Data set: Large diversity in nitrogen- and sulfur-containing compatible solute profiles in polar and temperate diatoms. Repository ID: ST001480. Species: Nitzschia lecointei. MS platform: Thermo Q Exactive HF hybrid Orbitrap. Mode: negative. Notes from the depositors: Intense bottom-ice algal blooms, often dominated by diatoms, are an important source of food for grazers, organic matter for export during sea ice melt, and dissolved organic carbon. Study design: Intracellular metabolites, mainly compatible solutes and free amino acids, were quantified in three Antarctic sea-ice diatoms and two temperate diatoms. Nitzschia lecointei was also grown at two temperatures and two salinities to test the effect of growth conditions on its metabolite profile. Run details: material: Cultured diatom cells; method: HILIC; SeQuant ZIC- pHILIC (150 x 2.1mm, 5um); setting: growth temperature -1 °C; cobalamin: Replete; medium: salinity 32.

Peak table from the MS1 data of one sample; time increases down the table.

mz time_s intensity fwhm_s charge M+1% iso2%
117.018 1234 1.3e5 28 - - -
192.972 1234 1.1e5 12 - - -
159.030 1234 1.0e5 6 - - -
115.003 1234 8.4e4 9 - - -
115.039 1235 2.0e5 45 - - -
171.067 1236 6.9e5 36 - - -
191.093 1236 1.9e5 18 - - -
110.024 1236 1.5e5 8 - - -
200.094 1236 1.5e5 7 - - -
210.078 1236 1.4e5 36 - - -
191.975 1236 1.3e5 13 - - -
225.090 1236 1.2e5 7 - - -
227.487 1237 2.1e5 7 - - -
72.008 1237 1.8e5 29 - - -
184.062 1238 1.5e5 18 - - -
171.012 1238 1.4e5 22 - - -
148.961 1239 5.4e5 149 - - -
99.008 1239 1.2e5 18 - - -
94.992 1239 1.2e5 19 - - -
158.035 1239 9.6e4 19 - - -
222.930 1240 1.2e5 24 - - -
185.083 1240 1.2e5 16 - - -
60.869 1241 6.5e5 23 - - -
148.952 1241 1.3e5 8 - - -
73.028 1242 1.3e5 8 - - -
160.062 1242 1.3e5 11 - - -
137.046 1242 1.1e5 5 - - -
112.998 1243 1.6e5 42 - - -
178.062 1243 1.5e5 6 - - -
84.019 1243 1.4e5 6 - - -
118.040 1244 6.1e5 14 - - -
193.073 1244 1.9e5 16 - - -
98.035 1244 1.3e5 20 - - -
135.030 1244 9.7e4 9 - - -
150.066 1244 6.3e5 35 - - -
147.067 1244 3.7e5 17 - - -
61.017 1244 3.6e5 15 - - -
174.067 1244 1.8e5 6 - - -
176.046 1244 1.6e5 6 - - -
158.046 1244 1.6e5 7 - - -
154.061 1244 1.4e5 6 - - -
204.089 1244 1.3e5 15 - - -
164.082 1244 1.3e5 19 - - -
159.030 1244 1.2e5 6 - - -
60.967 1245 6.3e5 6 - - -
142.040 1245 1.4e5 10 - - -
84.008 1245 1.4e5 7 - - -
61.027 1246 3.0e5 23 - - -
227.487 1246 1.9e5 8 - - -
60.957 1247 3.0e5 35 - - -
61.115 1248 7.0e5 12 - - -
135.944 1250 1.4e5 38 - - -
203.929 1251 1.5e5 17 - - -
102.055 1251 1.2e5 8 - - -
165.077 1253 1.6e5 12 - - -
165.019 1253 1.4e5 53 - - -
253.903 1253 1.3e5 20 - - -
191.093 1254 8.6e4 8 - - -
61.003 1255 3.2e5 6 - - -
213.074 1255 1.8e5 8 - - -
61.005 1256 3.6e5 10 - - -
280.906 1256 1.7e5 52 - - -
188.954 1257 2.1e5 34 - - -
114.935 1258 9.7e4 15 - - -
90.009 1259 5.7e5 10 - - -
147.067 1259 4.4e5 7 - - -
60.947 1259 3.7e5 56 - - -
198.078 1259 3.2e5 17 - - -
134.981 1259 2.1e5 57 - - -
210.078 1259 2.1e5 6 - - -
201.078 1259 1.9e5 14 - - -
156.056 1259 1.8e5 9 - - -
158.035 1259 1.8e5 8 - - -
151.051 1259 1.6e5 23 - - -
176.046 1259 1.5e5 10 - - -
108.039 1259 1.3e5 26 - - -
230.967 1259 1.1e5 15 - - -
133.059 1259 1.0e5 8 - - -
61.036 1259 3.1e5 32 - - -
60.957 1259 2.4e5 6 - - -
184.062 1259 2.0e5 8 - - -
192.972 1259 1.3e5 15 - - -
157.012 1259 1.0e5 7 - - -
60.869 1260 6.8e5 5 - - -
203.094 1260 1.6e5 41 - - -
175.062 1261 6.8e5 12 - - -
107.043 1261 6.3e5 11 - - -
93.008 1261 6.1e5 8 - - -
124.051 1261 6.1e5 8 - - -
97.040 1261 5.8e5 8 - - -
111.019 1261 5.8e5 4 - - -
162.067 1261 5.6e5 7 - - -
99.019 1261 5.3e5 8 - - -
161.046 1261 5.2e5 7 - - -
94.004 1261 4.7e5 8 - - -
69.008 1261 4.6e5 4 - - -
146.035 1261 4.2e5 6 - - -
116.024 1261 3.9e5 8 - - -
164.046 1261 3.7e5 17 - - -
146.072 1261 3.6e5 7 - - -
